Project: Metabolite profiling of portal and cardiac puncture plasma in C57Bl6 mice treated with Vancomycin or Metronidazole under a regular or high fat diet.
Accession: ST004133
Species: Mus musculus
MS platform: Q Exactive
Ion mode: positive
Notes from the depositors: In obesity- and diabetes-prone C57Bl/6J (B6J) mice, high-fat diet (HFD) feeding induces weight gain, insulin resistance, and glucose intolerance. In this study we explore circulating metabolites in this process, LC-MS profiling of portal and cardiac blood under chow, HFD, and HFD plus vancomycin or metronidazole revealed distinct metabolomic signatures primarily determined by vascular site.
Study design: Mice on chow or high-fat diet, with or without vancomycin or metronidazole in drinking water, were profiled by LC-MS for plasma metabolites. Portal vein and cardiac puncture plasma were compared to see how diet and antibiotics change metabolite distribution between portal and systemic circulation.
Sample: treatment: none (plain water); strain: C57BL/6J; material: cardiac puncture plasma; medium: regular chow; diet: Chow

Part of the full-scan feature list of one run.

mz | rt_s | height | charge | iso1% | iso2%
516.303 | 476 | 2.3e6 | 1 | 27 | -
522.354 | 476 | 4.6e5 | 1 | 31 | -
562.323 | 476 | 3.3e5 | - | - | -
629.346 | 476 | 1.0e6 | 1 | 30 | -
504.303 | 476 | 8.1e5 | 1 | 30 | -
645.320 | 476 | 2.8e5 | 1 | 36 | -
584.289 | 476 | 2.0e5 | 1 | 39 | -
615.330 | 476 | 1.8e5 | 1 | 26 | -
627.330 | 477 | 3.8e5 | 1 | 30 | -
520.314 | 477 | 1.1e6 | - | - | -
372.049 | 477 | 9.0e5 | 1 | 13 | -
329.007 | 477 | 6.2e5 | - | - | -
578.133 | 477 | 3.3e5 | 1 | 22 | -
653.346 | 477 | 3.0e5 | - | - | -
492.306 | 477 | 3.0e5 | 1 | 26 | -
344.981 | 477 | 2.1e5 | - | - | -
388.023 | 477 | 1.9e5 | - | - | -
356.075 | 477 | 2.3e6 | - | - | -
165.966 | 477 | 1.0e6 | 1 | 4 | 15
245.047 | 477 | 1.0e6 | - | - | -
261.020 | 477 | 4.5e5 | - | - | -
467.105 | 477 | 4.3e5 | - | - | -
546.350 | 477 | 4.1e5 | 1 | 36 | -
758.562 | 477 | 3.6e5 | 1 | 43 | -
646.119 | 477 | 2.8e5 | - | - | -
689.160 | 477 | 2.7e5 | 1 | 22 | -
535.092 | 477 | 2.4e5 | 1 | 25 | -
786.593 | 477 | 2.3e5 | - | - | -
551.066 | 477 | 1.8e5 | - | - | -
149.992 | 477 | 2.2e6 | 1 | 4 | -
91.051 | 477 | 2.3e5 | - | - | -
572.326 | 477 | 2.2e5 | - | - | -
504.339 | 478 | 2.2e6 | 1 | 27 | 3
313.033 | 478 | 8.3e5 | 1 | 8 | -
521.317 | 478 | 3.1e5 | - | - | -
131.081 | 478 | 2.6e5 | - | - | -
615.367 | 478 | 6.2e5 | 1 | 34 | -
84.911 | 478 | 5.0e5 | - | - | -
357.079 | 478 | 2.5e5 | - | - | -
370.049 | 478 | 2.3e5 | - | - | -
424.062 | 478 | 1.9e5 | - | - | -
490.287 | 479 | 2.1e6 | 1 | 22 | 2
348.068 | 479 | 1.3e6 | 1 | 11 | -
506.261 | 479 | 1.3e6 | 1 | 25 | -
512.332 | 479 | 1.1e6 | 1 | 26 | 6
534.313 | 479 | 7.0e5 | 1 | 26 | -
132.065 | 479 | 6.3e5 | - | - | -
550.288 | 479 | 5.0e5 | 1 | 26 | 9
601.316 | 479 | 4.1e5 | 1 | 29 | -
156.016 | 479 | 3.8e5 | - | - | -
202.117 | 480 | 1.3e6 | - | - | -
118.060 | 480 | 6.4e5 | 1 | 5 | -
131.117 | 480 | 3.0e5 | 1 | 7 | -
140.042 | 480 | 2.0e5 | - | - | -
355.279 | 480 | 6.0e5 | 1 | 17 | -
160.036 | 480 | 4.9e5 | 1 | 11 | -
126.091 | 481 | 4.3e5 | - | - | -
487.296 | 481 | 3.0e5 | 2 | 51 | -
106.086 | 481 | 3.6e5 | 1 | 3 | -
143.153 | 481 | 3.1e5 | - | - | -
176.010 | 481 | 6.0e5 | 1 | 8 | -
76.039 | 481 | 1.8e5 | - | - | -
114.091 | 482 | 1.3e6 | 1 | 8 | -
304.173 | 482 | 2.6e5 | - | - | -
143.117 | 482 | 1.3e6 | 1 | 6 | -
130.086 | 482 | 4.1e5 | - | - | -
126.091 | 482 | 8.7e5 | 1 | 8 | -
104.106 | 482 | 4.2e5 | - | - | -
270.108 | 482 | 2.8e5 | 1 | 18 | -
552.808 | 482 | 2.3e5 | 1 | 24 | -
563.798 | 482 | 2.2e5 | 2 | 73 | -
254.134 | 483 | 4.2e5 | 1 | 12 | -
217.103 | 483 | 1.7e5 | - | - | -
176.028 | 483 | 3.6e5 | 1 | 10 | -
334.257 | 483 | 3.5e5 | 1 | 18 | -
86.059 | 483 | 1.9e5 | - | - | -
541.817 | 484 | 2.2e5 | 1 | 23 | -
543.322 | 484 | 2.1e5 | - | - | -
177.024 | 484 | 2.3e6 | - | - | -
171.184 | 484 | 4.5e5 | 1 | 13 | -
170.020 | 484 | 3.3e5 | - | - | -
615.329 | 484 | 1.8e5 | 1 | 31 | -
354.137 | 484 | 1.8e5 | - | - | -
154.047 | 484 | 7.7e5 | - | - | -
546.350 | 484 | 3.8e5 | 1 | 31 | -
391.120 | 485 | 3.3e5 | 1 | 21 | -
264.124 | 485 | 1.8e5 | - | - | -
192.998 | 485 | 1.9e6 | 1 | 5 | 8
120.002 | 485 | 1.5e6 | - | - | -
625.331 | 485 | 7.1e5 | 2 | 72 | -
208.971 | 485 | 7.0e5 | 1 | 6 | 17
87.055 | 485 | 5.0e5 | - | - | -
485.092 | 485 | 3.2e5 | 1 | 13 | -
347.031 | 485 | 3.1e5 | 1 | 11 | -
116.034 | 485 | 2.5e5 | - | - | -
331.057 | 485 | 5.4e5 | - | - | -
135.976 | 485 | 4.4e5 | - | - | -
633.318 | 485 | 3.2e5 | 2 | 61 | -
614.340 | 485 | 2.8e5 | 2 | 61 | -
428.071 | 485 | 2.6e5 | 1 | 17 | -
371.050 | 485 | 2.1e5 | - | - | -
175.082 | 485 | 2.0e5 | - | - | -
152.067 | 486 | 6.8e5 | 1 | 10 | -
647.313 | 486 | 4.8e5 | - | - | -
636.322 | 486 | 5.2e5 | 2 | 68 | -
174.049 | 486 | 2.9e5 | - | - | -
274.037 | 486 | 2.8e5 | - | - | -
427.299 | 486 | 2.3e5 | 2 | 48 | -
256.095 | 486 | 2.2e5 | 1 | 20 | -
655.300 | 486 | 1.8e5 | 2 | 72 | -
90.054 | 486 | 1.9e6 | - | - | -
76.075 | 486 | 1.8e6 | - | - | -
213.037 | 486 | 2.5e5 | - | - | -
647.815 | 486 | 3.5e5 | 1 | 14 | -
658.304 | 487 | 2.6e5 | 2 | 55 | -
345.136 | 487 | 6.9e5 | 1 | 16 | 5
116.070 | 488 | 5.6e5 | - | - | -
126.054 | 489 | 1.7e5 | - | - | -
152.146 | 489 | 6.7e5 | 1 | 9 | -
496.301 | 489 | 3.5e5 | 2 | 58 | -
173.077 | 489 | 3.2e5 | - | - | -
230.137 | 489 | 2.1e5 | - | - | -
110.026 | 490 | 5.7e5 | - | - | -
84.044 | 490 | 1.3e6 | - | - | -
375.062 | 491 | 2.8e5 | - | - | -
239.147 | 491 | 2.1e5 | - | - | -
315.125 | 491 | 1.3e6 | - | - | -
168.005 | 491 | 5.6e5 | - | - | -
272.206 | 491 | 1.9e5 | - | - | -
188.033 | 491 | 1.9e5 | - | - | -
167.021 | 491 | 1.9e6 | - | - | -
207.013 | 491 | 1.3e6 | 1 | 4 | -
203.113 | 491 | 5.6e5 | - | - | -
127.049 | 491 | 4.7e5 | - | - | -
186.028 | 491 | 3.1e5 | - | - | -
174.148 | 491 | 2.2e5 | - | - | -
193.057 | 491 | 2.0e5 | - | - | -
527.139 | 491 | 5.0e5 | 1 | 22 | -
102.054 | 491 | 2.8e5 | - | - | -
543.113 | 491 | 2.5e5 | - | - | -
124.086 | 491 | 1.8e5 | - | - | -
488.164 | 492 | 7.2e5 | 1 | 32 | -
337.107 | 492 | 6.4e5 | - | - | -
170.055 | 492 | 5.9e5 | - | - | -
316.128 | 492 | 1.8e5 | - | - | -
148.073 | 492 | 2.3e6 | - | - | -
244.585 | 492 | 4.1e5 | - | - | -
101.070 | 492 | 2.5e6 | - | - | -
171.075 | 492 | 8.8e5 | - | - | -
219.096 | 492 | 6.4e5 | - | - | -
245.087 | 492 | 3.2e5 | - | - | -
129.065 | 492 | 2.6e5 | - | - | -
293.143 | 492 | 2.4e5 | - | - | -
290.157 | 493 | 8.0e5 | 1 | 11 | -
192.042 | 493 | 2.1e5 | - | - | -
161.091 | 493 | 1.1e6 | - | - | -
203.138 | 493 | 5.5e5 | - | - | -
171.061 | 493 | 4.4e5 | - | - | -
132.101 | 493 | 8.6e5 | - | - | -
359.088 | 494 | 5.9e5 | - | - | -
222.987 | 494 | 2.9e5 | - | - | -
183.073 | 494 | 3.7e5 | - | - | -
153.034 | 494 | 3.1e5 | - | - | -
114.066 | 494 | 2.6e5 | - | - | -
222.015 | 494 | 2.8e5 | - | - | -
231.132 | 494 | 2.8e5 | - | - | -
100.075 | 494 | 2.7e5 | - | - | -
240.100 | 495 | 2.2e6 | 1 | 17 | -
512.331 | 495 | 3.5e5 | 1 | 26 | -
518.816 | 495 | 3.2e5 | - | - | -
160.033 | 495 | 7.9e5 | - | - | -
276.178 | 495 | 2.7e5 | - | - | -
138.052 | 495 | 9.8e5 | - | - | -
220.018 | 495 | 7.5e5 | - | - | -
247.165 | 495 | 1.0e6 | 1 | 15 | -
146.117 | 495 | 6.0e5 | - | - | -
172.058 | 495 | 4.4e5 | - | - | -
360.135 | 496 | 2.1e6 | 1 | 20 | 4
449.128 | 496 | 4.8e5 | - | - | -
144.101 | 496 | 3.2e5 | - | - | -
786.591 | 496 | 2.0e5 | - | - | -
210.057 | 496 | 1.9e5 | - | - | -
217.128 | 496 | 7.2e5 | 1 | 11 | -
534.313 | 496 | 2.4e5 | - | - | -
382.116 | 496 | 4.0e5 | 1 | 21 | -
398.090 | 497 | 3.8e5 | 1 | 20 | -
167.012 | 497 | 2.4e5 | - | - | -
139.020 | 497 | 5.3e5 | 1 | 9 | -
169.031 | 497 | 4.6e5 | - | - | -
191.101 | 497 | 2.3e5 | - | - | -
138.067 | 497 | 2.1e5 | - | - | -
174.148 | 497 | 1.9e5 | - | - | -
106.110 | 499 | 1.1e6 | - | - | -
243.181 | 499 | 1.3e6 | - | - | -
245.179 | 499 | 4.5e5 | - | - | -
105.103 | 500 | 1.6e6 | - | - | -
143.958 | 500 | 2.3e5 | - | - | -
90.976 | 500 | 2.1e5 | - | - | -
207.205 | 500 | 8.0e5 | 1 | 13 | -
190.106 | 500 | 1.7e5 | - | - | -
148.113 | 500 | 2.2e5 | - | - | -
116.106 | 501 | 1.7e5 | - | - | -
365.114 | 502 | 1.2e6 | 1 | 20 | 3
143.153 | 502 | 3.4e5 | - | - | -
199.156 | 502 | 3.6e5 | - | - | -
146.979 | 502 | 4.0e5 | - | - | -
173.077 | 503 | 2.4e5 | - | - | -
90.976 | 503 | 1.8e5 | - | - | -
144.981 | 503 | 5.9e5 | - | - | -
357.294 | 503 | 5.0e5 | 1 | 20 | -
175.107 | 503 | 2.9e5 | - | - | -
385.289 | 503 | 4.4e5 | 1 | 23 | -
540.829 | 503 | 4.3e5 | - | - | -
123.080 | 504 | 2.6e5 | - | - | -
116.070 | 504 | 9.1e5 | - | - | -
276.142 | 504 | 4.2e5 | 1 | 13 | -
161.129 | 504 | 2.5e5 | - | - | -
182.984 | 504 | 5.9e5 | - | - | -
141.958 | 504 | 3.2e5 | - | - | -
540.327 | 505 | 9.5e5 | 1 | 19 | -
132.070 | 505 | 1.8e6 | - | - | -
375.713 | 505 | 5.5e5 | 2 | 61 | -
172.030 | 505 | 3.7e5 | - | - | -
139.122 | 505 | 2.4e5 | - | - | -
141.982 | 505 | 3.5e5 | - | - | -
142.990 | 505 | 3.1e5 | - | - | -
184.071 | 505 | 1.7e5 | - | - | -
547.264 | 506 | 1.0e6 | - | - | -
143.958 | 506 | 7.0e5 | - | - | -
525.282 | 506 | 4.6e5 | - | - | -
163.122 | 506 | 3.8e5 | - | - | -
301.100 | 506 | 3.3e5 | - | - | -
438.176 | 506 | 3.2e5 | - | - | -
678.330 | 506 | 8.1e5 | 1 | 22 | -
185.988 | 506 | 2.9e5 | - | - | -
152.021 | 506 | 2.9e5 | - | - | -
235.996 | 506 | 2.4e5 | - | - | -
234.000 | 507 | 5.9e5 | - | - | -
432.168 | 507 | 3.0e5 | - | - | -
188.977 | 507 | 2.8e5 | - | - | -
275.026 | 507 | 2.7e5 | - | - | -
612.796 | 507 | 1.7e5 | - | - | -
114.066 | 507 | 8.1e5 | - | - | -
176.040 | 507 | 6.0e5 | - | - | -
111.020 | 507 | 3.6e5 | - | - | -
496.337 | 507 | 3.0e5 | - | - | -
145.169 | 507 | 2.3e5 | - | - | -
307.108 | 507 | 3.9e5 | - | - | -
155.055 | 507 | 2.6e5 | - | - | -
548.266 | 507 | 2.2e5 | - | - | -
140.961 | 507 | 2.0e5 | - | - | -
205.081 | 507 | 5.2e5 | - | - | -
180.571 | 507 | 5.2e5 | - | - | -
264.141 | 507 | 3.3e5 | - | - | -
286.123 | 507 | 2.1e5 | - | - | -
186.980 | 508 | 1.9e6 | 1 | 7 | -
297.142 | 508 | 4.3e5 | - | - | -
161.969 | 508 | 3.2e5 | - | - | -
126.054 | 508 | 2.2e5 | - | - | -
145.954 | 508 | 4.8e5 | - | - | -
347.147 | 508 | 4.6e5 | 1 | 26 | -
162.075 | 508 | 2.7e5 | - | - | -
112.017 | 508 | 1.8e5 | - | - | -
102.127 | 508 | 2.7e6 | - | - | -
151.096 | 508 | 5.1e5 | - | - | -
172.058 | 508 | 3.2e5 | 2 | 31 | -
140.995 | 509 | 9.8e5 | - | - | -
361.138 | 509 | 5.7e5 | - | - | -
163.964 | 509 | 2.0e5 | - | - | -
173.200 | 509 | 2.5e5 | - | - | -
513.186 | 509 | 2.2e5 | 1 | 30 | -
360.135 | 510 | 2.5e6 | - | - | -
491.204 | 510 | 3.2e5 | 1 | 42 | -
190.117 | 510 | 4.5e5 | - | - | -
189.122 | 510 | 1.3e6 | 1 | 10 | -
385.289 | 510 | 1.8e5 | - | - | -
131.533 | 510 | 3.3e5 | - | - | -
139.987 | 511 | 7.0e5 | 1 | 4 | -
257.201 | 511 | 6.2e5 | 2 | 26 | -
563.342 | 511 | 2.0e5 | - | - | -
329.152 | 511 | 1.8e5 | - | - | -
198.084 | 511 | 2.1e6 | - | - | -
226.011 | 511 | 7.0e5 | 1 | 10 | -
182.984 | 511 | 6.6e5 | - | - | -
141.958 | 511 | 2.9e5 | - | - | -
113.070 | 511 | 1.9e5 | - | - | -
177.099 | 511 | 1.8e5 | - | - | -
214.058 | 511 | 3.4e5 | - | - | -
175.107 | 511 | 2.2e6 | - | - | -
220.065 | 511 | 2.0e5 | - | - | -
562.339 | 512 | 9.3e5 | 2 | 62 | -
292.203 | 512 | 6.3e5 | 2 | 27 | -
146.080 | 512 | 4.5e5 | 1 | 8 | -
173.077 | 512 | 2.8e5 | 1 | 9 | -
197.089 | 512 | 2.8e5 | - | - | -
241.057 | 512 | 2.4e5 | - | - | -
217.103 | 512 | 1.8e5 | - | - | -
228.006 | 512 | 3.1e5 | - | - | -
153.069 | 513 | 6.9e5 | - | - | -
141.958 | 513 | 2.2e5 | - | - | -
181.987 | 513 | 3.2e5 | - | - | -
245.074 | 514 | 3.0e5 | 1 | 14 | -
170.078 | 514 | 2.1e5 | - | - | -
132.101 | 514 | 3.0e5 | - | - | -
327.111 | 515 | 9.9e5 | 1 | 18 | 4
144.555 | 515 | 2.3e5 | - | - | -
173.582 | 515 | 2.7e6 | 2 | 19 | -
343.085 | 515 | 1.3e6 | 1 | 18 | -
288.103 | 515 | 3.1e5 | 1 | 21 | -
154.066 | 515 | 2.7e5 | 2 | 24 | -
72.080 | 515 | 1.9e5 | - | - | -
148.096 | 515 | 5.9e5 | 1 | 7 | -
153.570 | 516 | 8.0e5 | - | - | -
198.086 | 517 | 5.8e5 | 1 | 10 | -
110.008 | 517 | 3.4e5 | - | - | -
160.096 | 517 | 6.2e5 | 1 | 10 | -
277.071 | 517 | 6.0e5 | 1 | 10 | 4
293.044 | 517 | 3.6e5 | 1 | 9 | 12
216.062 | 518 | 7.7e5 | 1 | 6 | -
94.044 | 518 | 3.1e5 | - | - | -
255.089 | 518 | 2.0e6 | 1 | 9 | 5
221.168 | 518 | 1.6e6 | 2 | 24 | -
104.106 | 518 | 1.1e6 | - | - | -
112.005 | 518 | 6.8e5 | - | - | -
262.126 | 518 | 3.5e5 | 1 | 12 | -
245.159 | 519 | 2.8e5 | 1 | 13 | -
94.044 | 519 | 2.4e6 | 1 | 2 | -
584.352 | 519 | 1.2e6 | 2 | 55 | -
129.019 | 519 | 1.1e6 | - | - | -
130.016 | 520 | 1.6e6 | - | - | -
82.537 | 520 | 8.0e5 | - | - | -
253.182 | 520 | 2.1e5 | - | - | -
256.211 | 520 | 6.1e5 | 1 | 15 | -
261.142 | 520 | 3.0e5 | - | - | -
284.205 | 520 | 2.5e5 | - | - | -
378.993 | 520 | 2.2e5 | 1 | 42 | 36
73.531 | 520 | 1.9e5 | - | - | -
129.019 | 521 | 1.5e6 | 1 | 9 | 5
82.537 | 521 | 1.1e6 | - | - | -
154.035 | 521 | 5.2e5 | - | - | -
82.013 | 521 | 5.0e5 | - | - | -
94.545 | 521 | 4.5e5 | - | - | -
585.354 | 521 | 2.4e5 | - | - | -
114.558 | 521 | 7.6e5 | - | - | -
170.045 | 521 | 7.6e5 | 1 | 16 | 24
291.974 | 521 | 6.8e5 | 1 | 28 | 28
193.061 | 521 | 4.8e5 | 1 | 9 | -
205.119 | 521 | 3.5e5 | - | - | -
177.995 | 521 | 3.3e5 | - | - | -
225.985 | 521 | 2.5e5 | - | - | -
356.978 | 521 | 2.3e5 | - | - | -
188.021 | 521 | 2.2e5 | - | - | -
357.974 | 521 | 2.1e5 | - | - | -
146.029 | 521 | 7.6e5 | 1 | 18 | 17
123.040 | 521 | 6.3e5 | - | - | -
355.977 | 521 | 5.1e5 | - | - | -
268.958 | 521 | 4.2e5 | 1 | 25 | -
91.542 | 521 | 2.7e5 | - | - | -
194.058 | 521 | 5.7e5 | - | - | -
94.546 | 521 | 3.1e5 | - | - | -
100.024 | 521 | 2.0e5 | - | - | -
141.050 | 521 | 1.9e5 | - | - | -
243.995 | 522 | 1.0e6 | - | - | -
223.987 | 522 | 7.7e5 | 1 | 24 | -
111.011 | 522 | 3.7e5 | - | - | -
391.281 | 522 | 2.3e5 | - | - | -
244.211 | 522 | 1.5e6 | - | - | -
95.043 | 522 | 6.1e5 | - | - | -
160.132 | 522 | 1.7e6 | 1 | 8 | -
82.537 | 522 | 1.0e6 | - | - | -
276.117 | 522 | 8.0e5 | - | - | -
152.032 | 522 | 4.2e5 | - | - | -
205.120 | 522 | 1.6e6 | - | - | -
85.028 | 522 | 7.4e5 | - | - | -
155.029 | 522 | 2.4e5 | - | - | -
102.090 | 522 | 1.8e5 | - | - | -
130.085 | 523 | 1.4e6 | 1 | 5 | -
245.214 | 523 | 2.2e5 | - | - | -
85.027 | 523 | 1.3e6 | - | - | -
207.128 | 523 | 4.3e5 | - | - | -
103.050 | 523 | 2.3e5 | - | - | -
100.111 | 523 | 2.1e5 | - | - | -
145.049 | 524 | 1.1e6 | - | - | -
144.101 | 524 | 2.3e5 | - | - | -
205.120 | 524 | 1.9e6 | - | - | -
407.236 | 524 | 4.4e5 | - | - | -
226.103 | 524 | 1.6e6 | - | - | -
85.027 | 524 | 1.3e6 | - | - | -
129.065 | 524 | 7.0e5 | - | - | -
140.999 | 524 | 3.7e5 | - | - | -
242.077 | 524 | 2.2e5 | - | - | -
282.098 | 524 | 2.1e5 | - | - | -
167.030 | 525 | 3.3e5 | - | - | -
239.147 | 525 | 2.8e5 | - | - | -
145.953 | 525 | 1.8e5 | - | - | -
639.938 | 525 | 1.8e5 | - | - | -
141.958 | 525 | 3.3e5 | - | - | -
128.070 | 525 | 2.4e5 | - | - | -
229.047 | 525 | 2.6e5 | - | - | -
562.339 | 526 | 2.9e5 | - | - | -
